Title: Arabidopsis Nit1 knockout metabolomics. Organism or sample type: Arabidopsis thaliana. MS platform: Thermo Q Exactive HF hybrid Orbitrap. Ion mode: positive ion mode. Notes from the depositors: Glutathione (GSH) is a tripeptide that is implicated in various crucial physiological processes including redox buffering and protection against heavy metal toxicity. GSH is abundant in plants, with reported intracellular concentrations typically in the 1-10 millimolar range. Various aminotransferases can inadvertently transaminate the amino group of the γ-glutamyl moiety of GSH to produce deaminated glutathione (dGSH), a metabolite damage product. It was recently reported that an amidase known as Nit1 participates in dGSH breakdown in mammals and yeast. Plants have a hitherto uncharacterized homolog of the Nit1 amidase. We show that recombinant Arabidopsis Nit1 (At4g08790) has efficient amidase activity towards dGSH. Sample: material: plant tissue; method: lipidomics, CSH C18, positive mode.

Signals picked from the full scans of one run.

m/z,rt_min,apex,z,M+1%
750.6277,8.32,9.4e5,-,-
712.6413,8.32,9.2e5,-,-
353.3207,8.34,1.2e6,1,36
325.2893,8.34,1.1e6,-,-
489.4462,8.34,1.1e6,-,-
137.1327,8.34,9.5e5,-,-
271.2425,8.34,9.4e5,-,-
393.3522,8.34,7.4e5,-,-
864.6774,8.34,7.3e5,-,-
693.7986,8.34,7.0e5,-,-
133.1013,8.34,6.1e5,-,-
721.9938,8.34,5.0e5,-,-
503.4619,8.34,4.7e5,-,-
179.1696,8.34,4.4e6,2,13
341.3208,8.34,3.8e6,1,24
179.4152,8.34,3.5e6,-,-
477.4462,8.34,3.3e6,1,45
149.1327,8.34,3.1e6,1,7
381.3520,8.34,2.8e6,1,33
217.1953,8.34,2.8e6,1,21
327.3050,8.34,2.7e6,1,27
191.1796,8.34,2.4e6,-,-
189.1640,8.34,2.3e6,1,17
179.4203,8.34,2.2e6,-,-
259.2423,8.34,2.2e6,1,27
599.5558,8.34,1.9e6,1,39
531.4933,8.34,1.9e6,1,47
749.6235,8.34,1.7e6,-,-
395.3678,8.34,1.7e6,-,-
463.4306,8.34,1.7e6,1,37
743.6824,8.34,1.6e6,1,43
205.1955,8.34,1.6e6,1,24
231.2110,8.34,1.6e6,-,-
163.1483,8.34,1.5e6,-,-
285.2581,8.34,1.3e6,1,33
257.2266,8.34,1.1e6,1,21
421.3832,8.34,9.5e5,-,-
721.9737,8.34,9.3e5,-,-
740.6946,8.34,9.2e5,-,-
339.3051,8.34,8.8e5,-,-
449.4148,8.34,8.7e5,1,23
461.4147,8.34,8.3e5,-,-
711.4309,8.34,8.1e5,-,-
475.4306,8.34,8.1e5,1,32
299.2738,8.34,6.9e5,-,-
219.2110,8.34,6.7e5,-,-
543.4935,8.34,6.2e5,-,-
716.3231,8.34,5.9e5,-,-
694.7521,8.34,5.7e5,-,-
722.9876,8.34,5.7e5,-,-
261.2580,8.34,5.4e5,-,-
243.2110,8.34,4.8e5,-,-
571.5238,8.34,4.8e5,-,-
587.5566,8.34,4.6e5,-,-
751.6298,8.34,4.5e5,-,-
409.3834,8.35,3.1e6,1,30
273.2581,8.35,1.8e6,1,22
245.2268,8.35,1.4e6,-,-
135.1170,8.35,1.3e6,-,-
287.2738,8.35,7.4e5,-,-
147.1171,8.35,6.5e5,-,-
767.6536,8.35,5.2e5,-,-
215.1798,8.35,5.1e5,-,-
545.5086,8.36,1.4e6,1,38
313.2894,8.36,9.0e5,-,-
423.3990,8.36,8.6e5,-,-
355.3365,8.36,8.4e5,-,-
161.1326,8.36,7.9e5,-,-
491.4620,8.36,7.5e5,1,32
175.1484,8.36,7.2e5,-,-
159.1170,8.36,6.0e5,-,-
713.6448,8.36,5.7e5,-,-
170.4054,8.36,5.6e5,-,-
490.4500,8.36,4.6e5,-,-
850.6186,8.37,3.5e6,1,73
676.6043,8.37,2.9e6,1,54
737.6004,8.37,2.4e6,1,61
863.6743,8.37,1.1e6,-,-
652.5670,8.37,8.6e5,-,-
779.5850,8.37,7.8e5,1,61
435.3990,8.37,5.0e5,-,-
192.1830,8.37,4.4e5,-,-
803.7111,8.38,6.8e5,-,-
884.7349,8.38,4.4e5,-,-
698.5891,8.39,1.6e6,1,67
766.6510,8.39,8.6e5,-,-
817.6118,8.39,6.5e5,1,64
663.4551,8.39,5.0e5,-,-
798.7564,8.39,4.6e5,-,-
784.5505,8.39,4.5e5,-,-
689.5878,8.39,4.3e5,-,-
163.1331,8.40,1.8e6,-,-
981.3255,8.41,3.6e6,1,68
1032.2912,8.41,3.0e6,1,99
245.0654,8.41,2.7e6,-,-
245.3154,8.41,2.6e6,-,-
131.1625,8.41,2.3e6,-,-
1009.2884,8.41,2.1e6,1,60
245.0735,8.41,1.7e6,-,-
245.3236,8.41,1.6e6,-,-
245.5731,8.41,1.5e6,-,-
965.2555,8.41,1.2e6,1,91
1050.3584,8.41,1.2e6,-,-
1052.3576,8.41,1.2e6,-,-
245.8230,8.41,9.5e5,-,-
304.2105,8.41,8.0e5,-,-
245.5650,8.42,2.6e6,2,30
1007.2904,8.42,2.3e6,-,-
245.8149,8.42,1.5e6,2,19
1008.2912,8.43,2.4e6,-,-
981.3721,8.43,1.6e6,-,-
1051.3591,8.43,1.1e6,-,-
1053.3570,8.43,5.2e5,1,38
1031.2901,8.44,3.0e6,-,-
413.2668,8.44,2.1e6,1,29
1035.2899,8.44,1.1e6,-,-
719.6110,8.44,9.8e5,1,47
1011.2883,8.44,9.2e5,-,-
697.6300,8.44,6.6e5,-,-
1024.8041,8.44,5.3e5,-,-
741.6165,8.44,5.3e5,-,-
167.0341,8.44,5.0e5,-,-
943.6600,8.46,6.4e5,-,-
869.6641,8.46,4.4e5,-,-
941.6528,8.49,3.0e6,1,69
696.6878,8.49,1.8e6,1,63
638.5883,8.49,1.2e6,1,56
658.6143,8.49,7.7e5,1,48
216.1545,8.49,6.7e5,-,-
902.5894,8.49,6.0e5,1,42
409.3835,8.49,5.2e5,1,39
214.0707,8.49,4.8e5,-,-
851.6746,8.49,4.5e5,1,43
216.1611,8.49,4.2e5,-,-
951.7386,8.49,6.2e5,1,64
295.2274,8.50,4.5e5,1,18
708.6880,8.51,8.0e5,1,37
660.6305,8.51,7.5e5,1,60
912.7670,8.51,5.0e5,1,71
890.7246,8.52,4.8e6,1,66
817.6121,8.52,3.4e6,1,55
795.6301,8.52,2.7e6,1,69
895.6799,8.52,2.2e6,1,72
800.7293,8.52,7.5e5,1,60
666.5832,8.57,3.6e6,1,49
240.2689,8.57,1.8e6,1,16
718.6874,8.57,1.1e6,1,52
597.4888,8.58,1.2e6,1,47
522.5619,8.58,1.1e6,1,37
599.5044,8.58,1.1e6,1,42
836.7295,8.58,1.0e6,1,56
747.6086,8.60,4.6e5,-,-
748.6132,8.60,4.5e5,-,-
766.6510,8.61,2.6e6,1,51
938.7830,8.61,1.5e6,1,59
710.6459,8.61,1.2e6,1,47
214.1020,8.62,1.4e6,-,-
149.0188,8.62,5.8e5,-,-
323.1971,8.62,4.3e5,-,-
324.2173,8.63,1.2e6,1,18
445.3680,8.63,4.8e5,1,30
397.3836,8.63,1.5e6,1,35
395.3677,8.63,8.2e5,1,41
943.7376,8.63,7.0e5,1,58
626.5882,8.63,5.8e5,1,50
214.1056,8.64,6.6e5,-,-
715.6018,8.65,1.1e6,1,52
941.6527,8.65,8.0e5,1,58
851.6741,8.65,7.1e5,1,39
712.6610,8.65,7.3e5,1,56
716.6718,8.68,4.1e6,1,58
675.5893,8.68,8.9e5,1,38
1040.2831,8.68,8.6e5,1,100
670.6358,8.68,7.5e5,1,43
792.6126,8.68,5.8e5,1,68
846.7194,8.68,4.7e5,1,63
383.3679,8.68,4.4e5,1,28
1016.8468,8.68,1.1e6,1,77
739.6017,8.68,7.9e5,1,52
421.3836,8.68,5.5e5,-,-
439.3940,8.70,7.5e5,-,-
214.0743,8.71,6.5e5,-,-
191.1070,8.71,7.0e5,-,-
160.0759,8.71,6.3e5,-,-
151.0756,8.71,4.4e5,-,-
751.6393,8.72,4.5e6,1,55
772.6139,8.72,1.5e6,-,-
750.6313,8.72,1.4e6,-,-
921.3140,8.72,1.2e6,-,-
922.3125,8.72,1.2e6,1,47
789.5951,8.72,9.1e5,1,61
295.2274,8.72,7.4e5,-,-
749.6238,8.72,5.4e5,-,-
719.6910,8.72,4.8e5,1,42
734.6454,8.72,4.8e5,1,71
920.3129,8.73,1.1e6,-,-
659.6114,8.76,3.0e6,1,54
209.0811,8.76,1.2e6,1,7
691.6037,8.76,4.5e5,1,59
167.0342,8.76,4.3e5,-,-
880.6285,8.76,4.3e5,1,68
619.6187,8.77,3.7e6,1,51
636.6454,8.77,1.3e6,1,51
191.0707,8.77,9.4e5,-,-
409.3836,8.77,8.4e5,1,37
704.6357,8.77,7.1e5,1,54
862.6180,8.77,5.9e5,1,69
367.3363,8.77,4.8e5,-,-
680.5990,8.79,7.8e5,1,51
722.7038,8.79,6.9e5,1,51
141.0006,8.80,4.4e6,1,7
214.0803,8.80,1.8e6,-,-
279.1528,8.82,6.4e5,-,-
828.7015,8.83,8.5e5,1,54
1021.8017,8.83,6.1e5,-,-
782.6467,8.83,5.2e5,1,56
810.6910,8.83,4.2e5,-,-
884.7096,8.84,4.3e5,-,-
131.1625,8.85,2.1e6,-,-
263.8198,8.86,3.9e6,-,-
865.6893,8.86,3.8e6,1,53
264.0694,8.86,3.8e6,2,34
263.5698,8.86,3.6e6,-,-
1105.3096,8.86,3.2e6,1,105
1055.4311,8.86,3.0e6,1,95
1081.3107,8.86,2.7e6,1,101
413.2668,8.86,2.6e6,-,-
860.7337,8.86,2.5e6,1,56
263.8288,8.86,2.5e6,-,-
264.0784,8.86,2.4e6,2,32
264.3192,8.86,2.3e6,2,22
263.5789,8.86,2.3e6,-,-
1125.3793,8.86,1.8e6,1,110
1057.3991,8.86,1.8e6,-,-
1040.2732,8.86,1.5e6,1,84
1055.1661,8.86,1.5e6,-,-
264.3282,8.86,1.4e6,-,-
1039.2769,8.86,1.4e6,-,-
616.5673,8.86,1.2e6,1,35
1124.3782,8.86,1.0e6,-,-
782.6460,8.86,6.3e5,-,-
871.6791,8.86,5.8e5,-,-
214.0728,8.91,5.3e5,-,-
704.6352,8.92,3.9e6,1,50
397.3835,8.92,1.7e6,1,41
708.6303,8.92,1.2e6,1,52
913.6693,8.92,7.2e5,1,66
599.5045,8.92,7.0e5,1,48
806.6286,8.92,5.8e5,1,80
409.3836,8.92,5.6e5,1,32
713.5857,8.92,5.5e5,1,56
764.6358,8.92,6.4e5,-,-
882.7340,8.92,5.8e5,-,-
920.7697,8.92,5.8e5,1,60
919.7474,8.92,5.8e5,-,-
883.7376,8.92,5.3e5,-,-
709.5912,8.92,4.6e5,-,-
543.4932,8.92,4.5e5,1,40
504.5148,8.95,6.0e5,1,48
414.2702,8.98,6.9e5,-,-
317.1154,8.98,5.0e5,-,-
901.7422,8.98,4.4e5,1,61
214.1021,9.00,1.5e6,-,-
214.1057,9.00,6.2e5,-,-
945.7537,9.01,1.1e6,1,66
940.7983,9.02,1.6e6,1,69
144.1749,9.02,6.5e5,-,-
744.6666,9.02,5.4e5,1,65
216.9231,9.03,5.8e5,-,-
684.6304,9.03,5.6e5,1,51
1016.8459,9.05,2.5e6,1,74
1021.8006,9.05,1.5e6,1,79
247.1669,9.05,5.7e5,-,-
814.6546,9.05,5.3e5,1,59
756.7027,9.07,9.6e5,1,50
413.3784,9.07,4.5e5,-,-
686.6461,9.08,1.1e6,1,55
1114.3010,9.09,7.6e5,1,76
688.6615,9.10,1.1e6,1,37
1043.8429,9.10,4.3e5,1,52
214.0743,9.12,6.7e5,-,-
763.6770,9.12,6.7e5,1,53
194.1213,9.12,5.0e5,-,-
342.3244,9.12,4.9e5,-,-
313.2895,9.12,4.9e5,-,-
217.1952,9.13,1.3e6,1,12
395.3677,9.13,1.2e6,1,37
421.3835,9.13,1.1e6,1,27
381.3522,9.13,9.5e5,1,31
273.2582,9.13,8.3e5,1,15
205.1955,9.13,7.8e5,-,-
163.1482,9.13,7.2e5,-,-
285.2582,9.13,5.8e5,-,-
479.3935,9.13,5.7e5,-,-
137.1327,9.13,5.6e5,-,-
257.2267,9.13,5.5e5,-,-
439.3943,9.13,5.3e5,-,-
339.3054,9.13,5.1e5,-,-
747.6084,9.13,4.7e5,1,59
325.2895,9.13,4.5e5,-,-
543.4933,9.13,4.3e5,-,-
196.1801,9.14,3.4e6,2,19
196.1859,9.14,2.2e6,2,17
196.4308,9.14,2.2e6,-,-
805.6625,9.14,1.8e6,1,75
196.4365,9.14,1.3e6,-,-
477.4465,9.14,1.2e6,1,46
327.3050,9.14,1.1e6,1,28
847.6492,9.14,8.3e5,1,61
741.6176,9.14,7.8e5,1,61
613.5720,9.14,5.9e5,1,58
341.3208,9.14,1.6e6,-,-
409.3834,9.14,1.6e6,1,30
545.5091,9.14,1.4e6,1,47
811.7452,9.14,1.2e6,1,64
259.2422,9.14,1.2e6,1,10
149.1327,9.14,1.1e6,-,-
449.4149,9.14,1.0e6,1,39
191.1796,9.14,1.0e6,-,-
189.1641,9.14,9.9e5,-,-
744.6668,9.14,9.5e5,1,72
203.1797,9.14,8.7e5,-,-
667.6180,9.14,8.1e5,1,55
463.4306,9.14,7.7e5,-,-
599.5562,9.14,7.7e5,1,49
231.2109,9.14,6.4e5,-,-
245.2269,9.14,6.4e5,-,-
531.4932,9.14,6.2e5,1,49
475.4306,9.14,4.9e5,-,-
489.4462,9.14,4.6e5,-,-
407.3677,9.14,4.5e5,-,-
177.1641,9.14,4.5e5,-,-
135.1170,9.15,4.6e5,-,-
214.0743,9.16,6.8e5,-,-
131.1626,9.16,2.4e6,-,-
994.3314,9.18,1.5e6,1,96
268.3003,9.18,9.2e5,1,23
212.0745,9.18,5.2e5,-,-
214.1015,9.19,1.4e6,-,-
550.5931,9.20,9.3e5,1,30
864.6333,9.20,5.9e5,1,68
842.7240,9.20,4.4e5,1,65
209.0811,9.21,1.2e6,1,12
414.2699,9.21,6.6e5,-,-
167.0341,9.21,4.9e5,-,-
324.2172,9.22,8.6e5,1,19
214.1057,9.22,4.6e5,-,-
317.1154,9.22,4.3e5,-,-
703.6220,9.23,4.9e5,-,-
413.2667,9.24,2.4e6,-,-
654.6196,9.24,8.1e5,1,37
787.6739,9.24,4.6e5,-,-
380.2800,9.25,7.0e5,1,25
782.7184,9.25,1.7e6,1,66
125.8101,9.26,3.9e6,-,-
125.5911,9.26,3.5e6,3,15
125.4801,9.26,3.5e6,3,35
125.3690,9.26,3.3e6,-,-
282.5737,9.26,3.1e6,2,38
282.3241,9.26,3.0e6,-,-
282.0740,9.26,2.8e6,-,-
1179.3274,9.26,2.5e6,1,89
1156.3295,9.26,2.5e6,1,93
282.8235,9.26,2.1e6,2,22
1155.3271,9.26,1.8e6,-,-
282.3341,9.26,1.7e6,-,-
282.5836,9.26,1.6e6,2,37
282.0840,9.26,1.5e6,-,-
1113.2920,9.26,1.2e6,1,91
282.8334,9.26,1.1e6,-,-
191.0706,9.26,9.2e5,-,-
126.0321,9.26,6.2e5,-,-
1130.5048,9.26,5.5e5,-,-
1129.4352,9.27,1.6e6,1,89
1198.3961,9.27,7.5e5,1,73
787.5805,9.29,2.7e6,1,47
191.6592,9.29,4.5e6,2,16
191.6648,9.29,3.0e6,2,17
191.9098,9.29,2.5e6,-,-
191.9155,9.29,1.7e6,-,-
151.0756,9.29,1.4e6,-,-
829.5662,9.29,1.1e6,1,56
531.4207,9.29,7.5e5,-,-
667.5465,9.29,6.1e5,-,-
599.4833,9.29,5.9e5,-,-
489.3734,9.29,5.6e5,-,-
353.2484,9.29,5.1e5,-,-
463.3578,9.29,4.9e5,-,-
679.6188,9.29,4.6e5,-,-
557.4361,9.29,4.6e5,-,-
421.3106,9.29,4.6e5,-,-
1008.8391,9.29,4.5e5,-,-
680.6298,9.29,4.4e5,-,-
793.6621,9.30,6.4e5,-,-
964.8377,9.31,8.7e5,1,73
233.1126,9.31,6.4e5,-,-
543.4933,9.32,5.3e5,1,52
873.6958,9.33,1.6e6,1,56
995.8634,9.33,5.5e5,-,-
915.6859,9.33,5.0e5,1,67
